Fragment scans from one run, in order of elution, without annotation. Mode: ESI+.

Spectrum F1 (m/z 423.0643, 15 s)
peak 367.1107 / 34; peak 366.1090 / 142; peak 365.1053 / 999; peak 204.0563 / 40; peak 203.0529 / 622; peak 185.0417 / 208

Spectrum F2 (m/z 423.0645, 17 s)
peak 367.1167 / 44; peak 366.1089 / 94; peak 365.1065 / 999; peak 365.0414 / 27; peak 203.0531 / 591; peak 185.0417 / 229

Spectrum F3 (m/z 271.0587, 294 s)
peak 271.0606 / 999; peak 167.0299 / 21; peak 153.0188 / 153; peak 119.0508 / 53

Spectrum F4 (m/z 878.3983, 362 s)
peak 593.2611 / 25; peak 327.1391 / 21; peak 326.1363 / 112; peak 310.1314 / 20; peak 309.1291 / 185; peak 308.1258 / 999

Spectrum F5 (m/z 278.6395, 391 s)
peak 216.9789 / 320; peak 198.9684 / 287; peak 184.0730 / 999; peak 180.9579 / 218; peak 154.9421 / 222; peak 136.9312 / 267; peak 131.0022 / 206; peak 124.9997 / 258; peak 112.9906 / 225; peak 104.1078 / 411

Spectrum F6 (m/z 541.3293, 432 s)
peak 541.3281 / 107; peak 539.3190 / 717; peak 504.3472 / 100; peak 486.2672 / 184; peak 485.2643 / 999; peak 475.2161 / 53; peak 339.2909 / 190; peak 184.0734 / 68; peak 146.9816 / 186; peak 104.1076 / 488

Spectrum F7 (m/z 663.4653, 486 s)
peak 663.4670 / 999; peak 622.0302 / 169; peak 184.0737 / 234; peak 133.0862 / 23

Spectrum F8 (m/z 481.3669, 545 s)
peak 481.3637 / 999; peak 479.3459 / 107; peak 226.2221 / 54

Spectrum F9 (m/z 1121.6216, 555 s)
peak 1121.6226 / 999; peak 843.4031 / 27; peak 615.4907 / 11; peak 614.4827 / 10; peak 613.4772 / 11; peak 430.1807 / 12; peak 336.2578 / 28; peak 335.2567 / 52; peak 184.0752 / 9; peak 163.0592 / 22

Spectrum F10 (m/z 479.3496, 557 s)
peak 479.3498 / 999

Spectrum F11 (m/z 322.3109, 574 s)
peak 322.3111 / 999; peak 306.3159 / 38; peak 86.0977 / 82

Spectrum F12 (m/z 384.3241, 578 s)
peak 384.3271 / 161; peak 382.4404 / 999; peak 382.3667 / 38; peak 214.2452 / 33

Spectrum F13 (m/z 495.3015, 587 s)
peak 495.5693 / 51; peak 495.3716 / 7; peak 495.3003 / 999; peak 494.5670 / 128

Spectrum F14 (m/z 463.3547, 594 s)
peak 463.3561 / 999; peak 184.0739 / 268; peak 135.1163 / 208

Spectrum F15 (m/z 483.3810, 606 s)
peak 483.3799 / 999; peak 481.5517 / 63; peak 481.3635 / 112; peak 480.5492 / 125; peak 464.5246 / 17; peak 340.3557 / 20; peak 192.1099 / 15; peak 171.1370 / 36

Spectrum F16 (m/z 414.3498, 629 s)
peak 414.3504 / 208; peak 205.1221 / 40; peak 192.1092 / 33; peak 191.1050 / 168; peak 177.0918 / 58; peak 164.0812 / 38; peak 153.0557 / 28; peak 152.0807 / 147; peak 151.0757 / 999; peak 150.0678 / 165

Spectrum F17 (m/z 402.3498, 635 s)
peak 402.3500 / 484; peak 178.0951 / 92; peak 177.0912 / 678; peak 163.0758 / 99; peak 150.0675 / 145; peak 149.0973 / 43; peak 138.0668 / 379; peak 137.0596 / 999; peak 136.0521 / 323; peak 121.0644 / 52

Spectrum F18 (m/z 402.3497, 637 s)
peak 402.3497 / 427; peak 191.1066 / 57; peak 178.0946 / 77; peak 177.0912 / 699; peak 163.0752 / 97; peak 150.0679 / 130; peak 149.0965 / 49; peak 138.0664 / 426; peak 137.0597 / 999; peak 136.0519 / 349

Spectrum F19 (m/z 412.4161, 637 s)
peak 412.4114 / 127; peak 410.4724 / 999; peak 396.3914 / 67; peak 395.3948 / 227; peak 394.4004 / 187; peak 151.0767 / 40; peak 95.0849 / 42; peak 71.0880 / 27; peak 62.0640 / 43

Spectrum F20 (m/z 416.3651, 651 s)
peak 416.3655 / 328; peak 205.1225 / 30; peak 192.1105 / 30; peak 191.1067 / 189; peak 177.0911 / 48; peak 164.0831 / 29; peak 152.0804 / 142; peak 151.0755 / 999; peak 150.0674 / 188; peak 123.0799 / 35

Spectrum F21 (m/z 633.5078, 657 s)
peak 633.5034 / 633; peak 631.4893 / 999; peak 630.4867 / 148; peak 615.5059 / 56; peak 585.5342 / 70; peak 339.2878 / 70; peak 319.2315 / 40; peak 278.2218 / 54; peak 277.2171 / 179; peak 151.1124 / 51

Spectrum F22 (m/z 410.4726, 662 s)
peak 410.4727 / 999; peak 408.4196 / 177; peak 242.2803 / 15; peak 186.2247 / 13; peak 156.1388 / 37

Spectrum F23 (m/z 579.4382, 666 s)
peak 579.4370 / 999; peak 452.3641 / 98; peak 352.2325 / 143; peak 351.2298 / 659; peak 282.3175 / 39

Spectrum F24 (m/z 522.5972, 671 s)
peak 522.5981 / 999; peak 270.3139 / 41

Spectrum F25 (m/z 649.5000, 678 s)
peak 649.5022 / 999; peak 647.4888 / 163; peak 461.3623 / 42; peak 450.3260 / 42; peak 449.3239 / 153; peak 440.3871 / 25; peak 439.3782 / 62; peak 427.3439 / 53; peak 211.1296 / 44; peak 183.1744 / 31

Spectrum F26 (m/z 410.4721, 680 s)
peak 410.4737 / 999; peak 242.2834 / 13; peak 187.1543 / 13; peak 186.2190 / 22; peak 159.1185 / 12; peak 147.1200 / 14; peak 109.0647 / 120; peak 97.0661 / 60; peak 95.0844 / 16

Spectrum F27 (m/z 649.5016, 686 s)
peak 649.4981 / 368; peak 647.4853 / 999; peak 503.3728 / 63; peak 447.3087 / 58; peak 421.2950 / 38; peak 411.3466 / 28; peak 405.2983 / 36; peak 383.3146 / 48; peak 265.1772 / 132; peak 237.1469 / 58

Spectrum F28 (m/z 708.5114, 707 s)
peak 665.4619 / 101; peak 664.4572 / 443; peak 663.4551 / 960; peak 609.4000 / 96; peak 608.3943 / 469; peak 607.3934 / 999; peak 552.3338 / 370; peak 551.3300 / 857; peak 496.2697 / 234; peak 495.2672 / 644

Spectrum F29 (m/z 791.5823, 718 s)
peak 791.5793 / 999; peak 619.4786 / 59; peak 597.4811 / 34; peak 514.3625 / 56; peak 513.3578 / 123; peak 512.3444 / 25; peak 511.3453 / 41; peak 491.3766 / 30; peak 409.2705 / 27; peak 195.1008 / 67

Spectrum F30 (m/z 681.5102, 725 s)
peak 681.5074 / 999; peak 679.5308 / 93; peak 678.5287 / 125; peak 621.4865 / 68; peak 616.4936 / 92; peak 615.4963 / 215; peak 599.5079 / 69; peak 401.2675 / 76; peak 379.2855 / 88

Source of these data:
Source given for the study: food metagenome
Mass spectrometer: maXis
Extract: ethanol-water (19:1)
Setting: solid material, frozen
Food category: food_source_plant
Material: Beans_dry_cooked_NS_as_to_type_and_as_to_fat_added_in_cooking
Method: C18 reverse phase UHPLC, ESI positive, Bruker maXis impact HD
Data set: GFOP - Food - Beverage - Data set 1
